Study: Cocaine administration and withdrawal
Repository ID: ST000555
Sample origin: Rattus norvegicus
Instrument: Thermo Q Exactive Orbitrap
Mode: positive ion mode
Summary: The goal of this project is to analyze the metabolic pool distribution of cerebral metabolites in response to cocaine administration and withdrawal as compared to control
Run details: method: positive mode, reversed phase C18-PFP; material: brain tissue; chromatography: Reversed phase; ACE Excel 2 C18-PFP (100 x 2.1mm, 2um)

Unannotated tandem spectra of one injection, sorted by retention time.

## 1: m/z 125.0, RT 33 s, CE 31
115.2 100
85.0 22
98.2 11
81.2 9
97.2 8
106.4 7
96.2 6
107.3 5
116.1 5
95.0 3
91.1 3
82.2 3
84.2 3
68.5 3
101.8 3
80.2 3
110.3 3
125.2 2
108.2 2

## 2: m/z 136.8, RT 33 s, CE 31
118.0 100
119.1 30
108.1 13
109.2 8
95.2 8
93.1 8
100.1 5
94.4 4
81.1 4
116.1 3
91.0 3
116.9 2
90.1 2

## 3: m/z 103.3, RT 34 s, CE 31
86.1 100
85.1 13

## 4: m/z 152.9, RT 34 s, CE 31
143.7 100
135.0 96
134.1 32
109.2 23
107.1 17
108.1 16
124.3 15
136.1 13
95.2 13
125.1 10
121.1 9
133.2 8
111.1 6
110.1 6
93.2 5
97.1 5
123.4 4
81.3 3
106.4 3
114.1 3
84.2 3
94.2 3
130.3 2
153.1 2

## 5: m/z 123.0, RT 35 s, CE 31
81.1 100
95.1 67
104.8 46
123.1 39
79.1 21
67.2 17
96.1 14
94.2 9
99.7 8
103.0 6
93.3 5
75.3 4
114.7 4
57.3 4
91.1 3
106.0 2

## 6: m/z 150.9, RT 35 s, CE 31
132.9 100
107.2 19
123.2 11
109.1 11
127.1 5
93.1 2

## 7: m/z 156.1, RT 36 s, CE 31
110.1 100
111.1 3
95.2 2

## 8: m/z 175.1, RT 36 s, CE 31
158.2 100
157.2 85
116.2 50
60.1 49
130.1 46
70.2 7
112.1 5
114.3 4
140.2 2
72.1 2
115.3 2

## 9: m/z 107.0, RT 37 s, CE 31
107.1 100
88.2 39
87.1 21
60.3 8
90.3 7

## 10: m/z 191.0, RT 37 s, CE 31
122.9 100

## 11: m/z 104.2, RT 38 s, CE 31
60.1 100
104.2 40
58.1 3

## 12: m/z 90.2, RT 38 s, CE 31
72.1 100
62.1 6
61.2 4

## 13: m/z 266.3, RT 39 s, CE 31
104.2 100
105.2 7
171.1 4
129.1 3
87.1 3
85.2 3
109.1 3
127.0 3
99.2 2

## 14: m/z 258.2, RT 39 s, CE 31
104.1 100

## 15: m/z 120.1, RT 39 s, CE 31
102.1 100
74.1 91

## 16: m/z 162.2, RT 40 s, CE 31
103.1 100
60.1 82
102.2 24
85.0 6
104.1 4

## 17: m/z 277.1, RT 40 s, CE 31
90.1 100
259.3 3

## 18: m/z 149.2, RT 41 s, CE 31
130.1 100
102.2 19
131.1 13

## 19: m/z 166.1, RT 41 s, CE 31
75.1 100
149.0 74
74.1 36
131.1 8
147.9 7
56.1 5
102.1 4
120.0 3

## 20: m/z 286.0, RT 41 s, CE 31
268.0 100
90.2 6

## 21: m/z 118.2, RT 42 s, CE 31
60.1 100
59.1 37
118.2 17
72.2 9
100.1 4
61.2 3

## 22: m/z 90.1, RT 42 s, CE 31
72.2 100
62.1 48
61.4 40
90.2 6
60.0 4
56.9 4

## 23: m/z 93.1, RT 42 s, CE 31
75.2 100
57.1 7

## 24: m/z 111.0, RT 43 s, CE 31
83.2 100
69.2 67
93.1 49
82.1 40
111.1 21
68.3 12
55.0 10
92.1 8
84.2 6
95.3 6
66.3 3
101.7 2
94.5 2

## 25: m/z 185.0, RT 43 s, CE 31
93.2 100
75.1 3

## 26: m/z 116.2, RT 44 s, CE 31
70.1 100

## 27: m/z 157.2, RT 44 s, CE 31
111.1 100
112.1 6
139.0 4

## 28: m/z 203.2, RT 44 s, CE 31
158.1 100
116.1 58
88.1 36
172.2 15
159.2 8
115.2 8
133.2 7
185.1 5
70.2 4
117.1 3
186.2 3

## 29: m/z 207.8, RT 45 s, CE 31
88.2 100
190.1 33
189.2 13
164.1 11
133.3 9
134.2 9
162.2 6
103.1 5
180.1 4
151.1 4
179.0 4
70.2 4
104.1 3
116.1 3
172.2 3
161.1 2

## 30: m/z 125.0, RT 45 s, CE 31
97.1 100
107.1 83
106.1 56
84.1 55
96.2 52
125.3 44
108.0 38
81.1 35
109.2 32
82.2 31
83.2 18
68.3 18
98.2 12
58.2 8
79.0 8
69.2 7
95.2 6
110.3 6
100.2 5
115.0 5
93.2 5
67.1 4
63.3 4

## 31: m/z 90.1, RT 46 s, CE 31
72.1 100
61.9 15
60.9 6
73.2 3

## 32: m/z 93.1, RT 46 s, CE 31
75.2 100
57.1 7

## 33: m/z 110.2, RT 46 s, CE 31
93.1 100
82.1 16
67.2 11
81.2 10
68.1 7
83.3 7
101.1 6
110.1 3
95.2 2

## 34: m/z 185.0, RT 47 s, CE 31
93.1 100
75.1 5
167.1 5
110.1 3
142.1 2

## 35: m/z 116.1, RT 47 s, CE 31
70.1 100

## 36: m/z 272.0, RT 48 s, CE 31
254.9 100
93.2 6

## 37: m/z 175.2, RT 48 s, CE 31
112.1 100
129.0 74
157.1 24
158.2 3
70.1 3
115.1 2
139.9 2
116.1 2

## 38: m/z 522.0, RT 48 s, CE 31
486.6 100
324.9 83
342.7 20
504.7 15
485.8 13
503.8 4
342.1 3
288.9 3

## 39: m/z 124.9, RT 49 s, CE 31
97.2 100
107.0 100
106.0 30
96.1 28
125.2 26
81.2 25
82.2 16
68.1 14
83.2 13
108.1 12
69.1 9
84.2 8
57.1 5
95.3 4
116.7 4
88.3 4
89.0 4
80.1 3
55.2 3
67.3 3
110.0 3
115.2 3
79.1 3

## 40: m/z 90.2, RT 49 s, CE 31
72.2 100
62.0 47
61.2 16
73.1 6

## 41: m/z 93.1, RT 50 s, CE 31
75.2 100
57.1 8

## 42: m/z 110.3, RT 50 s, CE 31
93.1 100
82.0 8
68.2 4
67.2 4
83.2 3
81.1 2
110.2 2

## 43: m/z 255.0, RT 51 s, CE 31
123.1 100

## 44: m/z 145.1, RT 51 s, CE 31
85.1 100
127.0 78
99.1 11
86.2 7
103.1 5
98.1 2

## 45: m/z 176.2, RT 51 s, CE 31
130.1 100
134.1 16
159.1 15
131.2 12
117.1 7
71.1 5
112.1 5
129.2 5
158.1 4
157.1 2
116.2 2

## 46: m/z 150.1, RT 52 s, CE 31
132.1 100
150.1 83
131.2 60
133.1 53
103.2 19
104.2 15
114.1 14
90.2 13
123.2 12
86.2 9
102.3 9
109.2 9
121.2 9
108.3 8
122.2 8
134.2 8
100.2 7
105.1 7
113.1 6
107.3 5
129.0 5
119.2 5
89.0 4
77.2 3
83.1 2
75.0 2
84.2 2
91.0 2

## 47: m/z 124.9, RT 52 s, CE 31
107.1 100
97.2 69
106.1 60
81.1 21
96.2 18
82.1 16
125.1 14
83.1 9
68.2 8
108.1 7
95.3 6
80.1 6
57.3 5
84.3 4
67.3 4
79.2 3
98.2 3
109.1 3
53.8 3
69.2 3
70.1 3
58.3 2

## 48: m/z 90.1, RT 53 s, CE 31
72.1 100
62.1 37
61.4 36
90.1 3
73.2 3
71.3 3

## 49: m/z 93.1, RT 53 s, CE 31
75.1 100
57.1 9

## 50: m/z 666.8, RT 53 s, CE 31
647.4 100
648.4 50
576.6 42
629.3 32
532.3 21
578.6 18
348.0 16
475.8 14
463.1 14
498.5 13
385.3 11
501.4 9
411.3 8
631.4 8
462.3 8
649.1 8
603.3 7
636.4 6
358.3 5
247.4 4
553.3 4
368.5 3
267.0 3

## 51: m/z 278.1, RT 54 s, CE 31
260.1 100
